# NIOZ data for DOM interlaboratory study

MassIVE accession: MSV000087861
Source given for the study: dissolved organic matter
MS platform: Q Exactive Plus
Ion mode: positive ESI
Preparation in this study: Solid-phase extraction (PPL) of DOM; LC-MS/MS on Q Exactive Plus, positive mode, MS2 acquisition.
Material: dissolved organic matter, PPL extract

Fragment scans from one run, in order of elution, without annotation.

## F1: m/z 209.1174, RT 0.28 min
strong (>30%): 81.0704 93.0705 95.0860 107.0859 121.0651 121.1014 135.0806 135.1172 149.0601 149.0963 149.1330 163.0756 163.1120 167.0700 191.0698 191.1066 203.9391 209.1155

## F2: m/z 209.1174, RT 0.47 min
strong (>30%): 81.0704 93.0704 95.0861 107.0859 109.0652 121.0652 121.1014 135.0806 135.1171 149.0602 149.0964 163.0754 163.1120 167.0701 185.9699 191.0706 191.1065 209.1158

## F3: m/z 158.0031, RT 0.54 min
strong (>30%): 97.0078 125.0023
medium (5-30%): 106.9920
weak (<5%): 78.9974 148.0182

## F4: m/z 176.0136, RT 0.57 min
strong (>30%): 125.0027
medium (5-30%): 97.0080 106.9923 148.0185 158.0030 166.0292 176.0135
weak (<5%): 78.9975 138.0342

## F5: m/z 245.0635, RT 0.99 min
strong (>30%): 72.0815 245.0624
weak (<5%): 70.0658 84.0449 102.0552 116.0709 126.0551 138.0553 168.0651 185.0931 213.0367 227.1034

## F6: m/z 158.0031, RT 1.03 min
strong (>30%): 125.0027
medium (5-30%): 97.0081 98.0605 106.9923
weak (<5%): 78.9975 102.0554 112.0761 129.9791 148.0186

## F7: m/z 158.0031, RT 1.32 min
strong (>30%): 125.0028
medium (5-30%): 97.0081 106.9923
weak (<5%): 78.9976 98.0605 99.0445 129.9791 148.0187

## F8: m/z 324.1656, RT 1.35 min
strong (>30%): 130.0865 292.1393
medium (5-30%): 60.0452 74.0607 84.0450 87.0446 88.0764 94.0657 98.0605 104.0713 116.0711 127.0393 146.0815 190.1080 256.1181 260.1131 274.1283 306.1545

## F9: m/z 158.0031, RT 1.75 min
strong (>30%): 125.0027
medium (5-30%): 97.0080 106.9923
weak (<5%): 78.9975 98.0605 126.0551 129.9789 148.0185

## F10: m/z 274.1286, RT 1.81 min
strong (>30%): 274.1248
medium (5-30%): 86.0970 144.1020 152.0708 161.1286 182.0811 196.0970 200.0921 228.1231 238.1073 256.1148
weak (<5%): 84.0450 84.0812 154.0860 164.0708 174.1129 224.0919 259.1049

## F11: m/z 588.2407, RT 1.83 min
strong (>30%): 293.1133 588.2408
medium (5-30%): 224.0921 233.0923 246.0973 343.1504 361.1612 570.2308
weak (<5%): 144.0656 164.0710 173.0716 174.0759 200.0920 222.0760 251.1026 291.0977 329.1359 555.2048

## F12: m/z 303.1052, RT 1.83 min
strong (>30%): 303.1049
weak (<5%): 70.0658 74.0608 83.0498 84.0449 84.0814 85.0290 102.0554 110.0604 126.0553 194.0821 202.1083 203.1108 243.1352 271.0795 271.1293 285.1205 285.1474

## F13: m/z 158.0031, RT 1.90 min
strong (>30%): 125.0028
medium (5-30%): 97.0081 106.9923
weak (<5%): 78.9976 98.0605 111.9687 112.0761 126.0916 129.9791

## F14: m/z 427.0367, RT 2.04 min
strong (>30%): 269.1132 427.0361
medium (5-30%): 271.1288 299.1238
weak (<5%): 197.0558 212.0555 213.0875 223.0721 223.1076 237.0882 239.1025 241.1187 244.0814 253.1190 257.0769 283.1290 285.1080 300.1310

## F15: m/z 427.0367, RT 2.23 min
strong (>30%): 269.1134 427.0364
medium (5-30%): 271.1290 299.1240
weak (<5%): 197.0561 212.0556 213.0873 223.1078 237.0884 239.1031 241.1189 244.0814 253.1180 257.0767 285.1075 300.1306 391.1079 409.1219

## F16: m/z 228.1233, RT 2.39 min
strong (>30%): 122.0968 168.1021 228.1217
medium (5-30%): 80.0513 88.0410 95.0871 123.0808 126.0553 150.0916 182.1176 210.1122 210.1483
weak (<5%): 81.0717 108.0814 109.0652 154.0864 165.0913 196.0963

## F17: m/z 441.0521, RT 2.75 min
strong (>30%): 283.1288 441.0516
medium (5-30%): 285.1444 313.1396
weak (<5%): 211.0714 223.1077 226.0710 237.0868 239.1024 241.1183 251.1028 253.1179 258.0967 267.1336 271.0928 297.1449 299.1239 314.1471

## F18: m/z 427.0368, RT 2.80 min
strong (>30%): 269.1133 427.0365
medium (5-30%): 271.1287 299.1238
weak (<5%): 70.0658 212.0554 213.0874 223.1071 239.1038 241.1181 244.0814 253.1187 257.0780 283.1269 285.1089 363.1118 391.1041 409.1157

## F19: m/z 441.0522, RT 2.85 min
strong (>30%): 283.1289 441.0518
medium (5-30%): 285.1445 313.1393
weak (<5%): 211.0716 223.1078 226.0714 237.0866 239.1029 241.1190 253.1180 258.0973 265.1186 267.1330 271.0922 297.1441 299.1236 314.1470

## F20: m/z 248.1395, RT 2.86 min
strong (>30%): 160.0759 177.1025 248.1374
medium (5-30%): 159.0919 186.1127 201.1024 219.1129 230.1291
weak (<5%): 59.0500 73.0654 91.0547 115.0756 136.0757 158.1176 188.0702 220.0959 230.0802 231.1133

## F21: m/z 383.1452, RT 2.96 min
strong (>30%): 351.1188 383.1436
medium (5-30%): 261.1240 273.0851 275.1028 291.0976 305.1131 307.1296 319.0912 333.1093 347.1193 365.1346
weak (<5%): 229.0968 247.1060 257.0948 289.1196 323.1232 337.1369

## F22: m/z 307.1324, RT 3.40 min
strong (>30%): 84.0450 104.0533 147.0476 164.0741 307.1292
medium (5-30%): 56.0503 61.0113 88.0762 116.0709 144.0656 182.0815 230.0839 247.1086 261.1246 275.1024 289.1177 289.1543 290.1051

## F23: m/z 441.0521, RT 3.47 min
strong (>30%): 283.1288 441.0517
medium (5-30%): 285.1445 299.1235 313.1390
weak (<5%): 168.0657 211.0716 223.1078 226.0710 237.0877 251.1024 253.1193 258.0969 267.1339 268.1053 271.0932 297.1446 314.1472

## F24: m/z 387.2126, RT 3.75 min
strong (>30%): 285.1445 387.2130
medium (5-30%): 372.1891
weak (<5%): 69.0706 73.0654 86.0969 129.0912 184.0839 213.0880 233.1291 244.1053 257.1133 258.1213 312.1682 313.1754 341.1736

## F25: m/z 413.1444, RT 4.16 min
strong (>30%): 167.0704 317.1021 335.1135 381.1289 395.1357 413.1384
medium (5-30%): 70.0657 153.0541 187.0751 201.0913 217.0856 243.1017 275.0923 289.1082 349.1320 363.1137 377.1282 395.1800

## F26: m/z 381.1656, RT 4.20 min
strong (>30%): 349.1386 363.1574 381.1619
medium (5-30%): 156.0811 202.0865 215.1061 229.0841 243.1119 244.0965 261.1261 276.1228 289.1080 303.0902 303.1288 317.1040 335.1118 349.0974 363.1079

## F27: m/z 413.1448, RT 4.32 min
strong (>30%): 70.0658 95.0498 163.0759 177.0911 217.0865 229.0864 243.1017 271.0980 275.0932 289.1082 317.1029 335.1154 349.1306 363.1112 367.1477 377.1252 381.1245 395.1390

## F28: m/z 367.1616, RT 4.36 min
strong (>30%): 322.1395 335.1187
medium (5-30%): 173.0946 188.0828 201.0908 215.1049 229.0849 257.1148 261.1098 271.0948 289.1070 303.1219 307.1227 317.1094 321.1337 331.1207 335.1589 349.1347

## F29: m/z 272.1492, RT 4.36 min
strong (>30%): 69.0705 156.0656 183.1017 212.1282 272.1465
medium (5-30%): 84.0449 87.0809 97.0652 144.0655 198.1492
weak (<5%): 70.0657 87.0445 130.0865 159.0653 170.0815 182.1542 212.0932 240.1221

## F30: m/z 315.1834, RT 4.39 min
strong (>30%): 315.1818
medium (5-30%): 86.0970 100.0761 184.1339 191.0709 199.1117 211.1126 213.0916 227.1064 241.0850 241.1235 255.1013 269.1172 279.2064 283.1050 287.1292 297.1211 297.1742

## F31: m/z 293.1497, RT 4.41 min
strong (>30%): 293.1487
medium (5-30%): 124.0758 159.0806 173.0961 187.0755 187.1114 189.0905 201.0903 205.0845 215.0687 219.1018 233.0775 233.1183 247.0934 248.1285 261.1241 275.1359 276.1228

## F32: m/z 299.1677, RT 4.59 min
strong (>30%): 299.1677
medium (5-30%): 81.0705 93.0704 95.0860 107.0860 121.0652 121.1014 123.1170 143.0166 163.0759 173.1327 177.0911 179.0703 193.0858 203.0705 211.1125 221.0800 239.1111

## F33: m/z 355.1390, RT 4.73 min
strong (>30%): 135.0804 147.0809 175.0754 185.0959 189.0912 203.1069 217.0853 231.1008 245.0795 249.1103 259.0963 263.0928 277.1073 291.1241 295.1262 305.1036 323.1220 337.1303

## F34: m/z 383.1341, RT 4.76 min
strong (>30%): 159.0810 189.0918 201.0901 203.1058 215.1064 217.0852 231.1024 245.0797 259.0981 277.1072 305.1041 319.1200 323.1178 333.0983 351.1133 351.1577 365.1202 365.1743

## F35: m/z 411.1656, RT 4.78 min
strong (>30%): 213.0905 227.1065 255.1011 259.0958 262.1442 273.1130 287.0924 287.1281 301.1083 305.1488 315.1228 333.0975 333.1407 361.1346 365.1705 375.1454 379.1509 393.1646

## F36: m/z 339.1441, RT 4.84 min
strong (>30%): 215.1067 261.1114 307.1271 321.1371 339.1473
medium (5-30%): 159.0805 173.0960 177.0909 187.0750 189.0913 191.1066 201.0906 233.0783 233.1150 243.1007 275.1279 279.1307 289.1096

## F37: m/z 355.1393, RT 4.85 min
strong (>30%): 109.0651 175.0756 177.0908 189.0907 203.0695 203.1066 217.0854 231.1016 245.0797 259.0967 263.0883 277.1071 291.1237 295.1286 305.1030 319.1187 323.1201 337.1255

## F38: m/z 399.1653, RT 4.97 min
strong (>30%): 159.0805 175.0748 189.0906 191.0697 201.0913 217.0855 229.0864 231.1020 233.0801 243.0644 257.1165 285.1119 303.1227 321.0963 339.1108 349.1275 363.1441 381.1597

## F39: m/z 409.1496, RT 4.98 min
strong (>30%): 409.1497
medium (5-30%): 225.0933 229.0861 243.1004 271.0970 285.1128 289.1086 303.1231 313.1070 317.1042 331.1181 345.1358 349.1337 359.1148 363.1461 373.1279 377.1293 391.1409

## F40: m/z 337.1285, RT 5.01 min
strong (>30%): 337.1325
medium (5-30%): 161.0964 171.0806 173.0964 185.0963 189.0910 199.0750 203.1068 213.0910 217.0844 231.1008 245.1140 259.0972 273.1125 277.1092 291.1231 305.1081 319.1196

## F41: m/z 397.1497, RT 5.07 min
strong (>30%): 397.1502
medium (5-30%): 213.0915 227.1065 241.0865 255.1026 259.0964 273.1132 287.0923 291.1227 301.1074 319.1195 333.1344 337.1292 347.1107 351.1466 365.1277 379.1387 379.1887

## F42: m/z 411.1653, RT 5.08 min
strong (>30%): 199.0755 215.1074 229.0852 243.1016 255.1009 259.0963 269.1172 273.0756 273.1130 287.0913 287.1279 301.1083 315.1224 333.1359 347.1135 361.1343 379.1503 393.1617

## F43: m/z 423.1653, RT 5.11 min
strong (>30%): 423.1679
medium (5-30%): 213.0913 227.1065 243.1018 257.1172 285.1122 299.1281 313.1086 327.1251 345.0948 345.1369 359.1559 363.1065 373.1367 377.1193 391.1083 391.1513 405.1615

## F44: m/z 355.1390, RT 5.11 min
strong (>30%): 189.0912 217.0856 231.1016 259.0963 295.0609 323.1167 355.1341
medium (5-30%): 173.0960 175.0757 203.1064 235.0944 245.0805 249.1100 277.1040 291.1237 295.1184 305.1028 337.1270

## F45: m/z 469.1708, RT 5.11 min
strong (>30%): 469.1674
medium (5-30%): 83.0496 95.0494 111.0443 125.0599 153.0546 215.1065 225.0908 257.0804 313.1073 331.1172 355.1173 359.1145 373.1295 391.1446 419.1389 437.1527 451.1638

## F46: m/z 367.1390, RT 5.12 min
strong (>30%): 367.1377
medium (5-30%): 201.0909 203.1068 215.1067 219.1012 229.0854 243.1015 247.0954 261.1105 271.0969 275.0932 289.1077 303.1252 307.1214 321.1356 335.1198 335.1604 349.1306

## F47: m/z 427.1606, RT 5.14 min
strong (>30%): 215.1068 243.1012 303.1228 317.1017 331.1177 349.1308 395.1442 409.1573 427.1551
medium (5-30%): 153.0545 163.0756 173.0960 203.0700 229.0857 271.0960 285.1120 335.1158 377.1273

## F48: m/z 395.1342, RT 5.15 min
strong (>30%): 395.1336
medium (5-30%): 201.0906 227.1069 229.0854 229.1219 243.1017 271.0965 271.1320 289.1079 299.1284 317.1044 317.1367 331.1193 335.1139 363.1079 363.1580 377.1172 377.1692

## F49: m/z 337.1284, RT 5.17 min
strong (>30%): 337.1326
medium (5-30%): 173.0962 173.1328 185.0963 187.1120 189.0908 199.0756 203.1067 213.0911 217.0851 231.1015 245.1161 259.0962 273.1134 277.1094 291.1239 305.1090 319.1194

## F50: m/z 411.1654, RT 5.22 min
strong (>30%): 185.0960 201.0911 213.0912 227.1067 245.1164 255.1018 259.0968 273.0752 287.0912 287.1265 315.1230 333.1345 347.1508 351.1510 361.1306 365.1629 379.1492 393.1628

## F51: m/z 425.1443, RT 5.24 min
strong (>30%): 213.0914 215.1072 227.1066 231.1016 241.0867 255.1020 257.1164 259.0949 283.0963 301.1073 319.1184 329.1014 347.1136 365.1260 375.1086 393.1159 407.1265 407.1752

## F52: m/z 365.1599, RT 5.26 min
strong (>30%): 259.0969 287.1263 333.1420 347.1518 365.1631
medium (5-30%): 173.0965 199.1124 213.0911 227.1065 231.0994 241.0862 241.1221 245.1162 259.1333 273.1133 287.0910 305.1080 333.1041

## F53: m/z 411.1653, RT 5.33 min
strong (>30%): 109.0654 199.0757 227.1069 229.0864 231.1006 245.0807 245.1174 259.0958 269.1177 273.1114 287.0916 287.1270 315.1232 319.1191 333.1337 361.1308 379.1454 393.1599

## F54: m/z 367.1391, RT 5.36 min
strong (>30%): 289.1074 367.1376
medium (5-30%): 173.0958 201.0915 203.1066 215.1066 229.0858 243.1012 247.0959 261.1105 271.0966 275.0911 303.1239 307.1201 321.1339 335.1160 335.1626 349.1298

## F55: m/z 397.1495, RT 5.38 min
strong (>30%): 319.1180 397.1461
medium (5-30%): 203.1062 231.1017 241.0860 245.1172 259.0945 273.1124 277.1077 283.0961 287.0924 291.1248 301.1075 333.1329 337.1316 347.1134 365.1273 379.1389

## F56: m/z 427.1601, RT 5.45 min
strong (>30%): 83.0498 109.0652 201.0913 213.0911 215.1073 233.0805 243.1024 271.0970 285.1122 289.1075 303.1237 317.1027 331.1168 335.1137 349.1279 359.1130 377.1220 395.1362

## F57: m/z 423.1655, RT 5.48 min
strong (>30%): 345.1346 391.1109 423.1664
medium (5-30%): 72.0815 201.0912 243.1014 257.1181 285.1130 299.1285 303.1237 313.1081 327.1233 331.1188 359.1504 363.1508 373.0978 391.1583 405.1631

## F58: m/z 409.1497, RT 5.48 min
strong (>30%): 409.1480
medium (5-30%): 201.0909 227.1068 229.0858 243.1014 253.1231 257.1172 271.0984 285.1122 289.1085 303.1231 313.1068 331.1178 349.1311 359.1127 363.1427 377.1262 391.1364

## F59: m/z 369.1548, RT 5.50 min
strong (>30%): 161.0965 175.0753 177.0917 189.0914 203.1070 213.0913 217.0859 231.1012 245.1176 259.0952 273.1124 277.1083 291.1242 305.1397 333.1331 337.1323 351.1452 369.1528

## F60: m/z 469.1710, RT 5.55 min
strong (>30%): 469.1676
medium (5-30%): 83.0497 109.0650 189.0908 215.1062 229.0862 313.1064 327.1232 331.1186 345.1336 359.1133 373.1282 377.1257 391.1413 405.1532 419.1329 437.1536 451.1573

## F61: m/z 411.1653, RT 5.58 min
strong (>30%): 315.1222 333.1344 411.1714
medium (5-30%): 189.0911 213.0918 227.1064 231.1014 241.0854 255.1017 259.1329 273.1125 287.1280 301.1077 319.1213 351.1471 361.1290 379.1461 393.1614

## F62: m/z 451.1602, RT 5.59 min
strong (>30%): 451.1578
medium (5-30%): 109.0650 227.1069 243.1017 267.1003 267.1382 285.1126 295.0968 313.1076 313.1437 327.1231 345.1365 355.1154 359.1147 373.1264 391.1388 419.1330 433.1437

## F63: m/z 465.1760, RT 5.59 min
strong (>30%): 465.1776
medium (5-30%): 86.0969 95.0495 213.0907 281.1171 295.1317 323.1271 327.1247 341.1385 355.1192 355.1535 369.1328 387.1483 401.1604 405.1581 415.1426 433.1544 447.1664

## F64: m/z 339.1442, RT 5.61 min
strong (>30%): 173.0964 201.0910 215.1067 219.1008 233.1170 261.1123 339.1421
medium (5-30%): 159.0807 187.1122 191.1074 205.0853 229.0860 243.1008 247.0952 279.1244 289.1089 307.1205 321.1342

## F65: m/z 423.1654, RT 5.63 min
strong (>30%): 225.0916 239.1082 243.1010 253.1222 257.1174 271.0970 285.1122 299.1280 313.1071 317.1391 327.1227 331.1182 345.1344 363.1494 373.1287 377.1620 391.1442 405.1563

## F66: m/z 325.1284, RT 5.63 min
strong (>30%): 205.0856 219.1005 247.0956 265.1036 325.1240
medium (5-30%): 133.1012 159.0805 177.0912 187.0752 189.0910 191.0697 191.1068 201.0909 229.0864 233.0791 279.1227 293.1003 307.1172

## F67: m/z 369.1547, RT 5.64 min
strong (>30%): 109.0650 159.0805 189.0920 203.1071 213.0912 217.0863 231.1013 245.1174 259.0963 273.1135 291.1244 305.1411 319.1214 337.1340 351.1454 351.2276 369.1533
medium (5-30%): 173.0963

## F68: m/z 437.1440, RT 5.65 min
strong (>30%): 213.0909 253.0864 271.1326 281.1172 285.1123 299.1283 313.1069 331.1172 341.1372 345.1362 359.1118 359.1506 377.1226 387.1503 405.1099 405.1654 419.1331 419.1816

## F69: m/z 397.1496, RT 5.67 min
strong (>30%): 397.1460
medium (5-30%): 138.0549 189.0909 203.1069 215.1064 217.0862 227.1068 231.1019 259.0970 273.1119 277.1084 291.1224 301.1069 305.1024 319.1185 347.1140 365.1247 379.1391

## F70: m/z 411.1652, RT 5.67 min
strong (>30%): 315.1229 333.1340 361.1263 411.1706
medium (5-30%): 109.0650 227.1063 231.1013 241.1221 245.1169 255.1010 269.1170 273.1117 287.1277 319.1200 333.0969 351.1504 379.1417 393.1564

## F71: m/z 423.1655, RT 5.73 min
strong (>30%): 423.1701
medium (5-30%): 227.1067 239.1084 257.1168 271.0960 271.1321 285.1122 299.1275 303.1233 313.1070 327.1230 331.1185 345.1338 359.1532 363.1457 377.1620 391.1470 405.1551

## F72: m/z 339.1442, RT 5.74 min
strong (>30%): 173.0962 191.1067 201.0911 215.1068 219.1013 233.1162 261.1117 321.1337 339.1421
medium (5-30%): 159.0810 177.0912 205.0858 233.0802 243.1020 247.0951 279.1238 289.1069 307.1183

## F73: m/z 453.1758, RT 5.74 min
strong (>30%): 109.0652 135.0805 211.1116 227.1063 243.1018 269.1180 297.1117 311.1281 315.1228 329.1020 329.1383 339.1217 343.1180 357.1341 375.1461 403.1442 421.1533 435.1729

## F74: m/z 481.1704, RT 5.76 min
strong (>30%): 481.1683
medium (5-30%): 69.0342 83.0497 109.0648 227.1070 243.1012 297.1115 311.1275 325.1064 343.1196 357.1340 371.1087 385.1658 403.1371 421.1511 431.1341 449.1465 463.1596
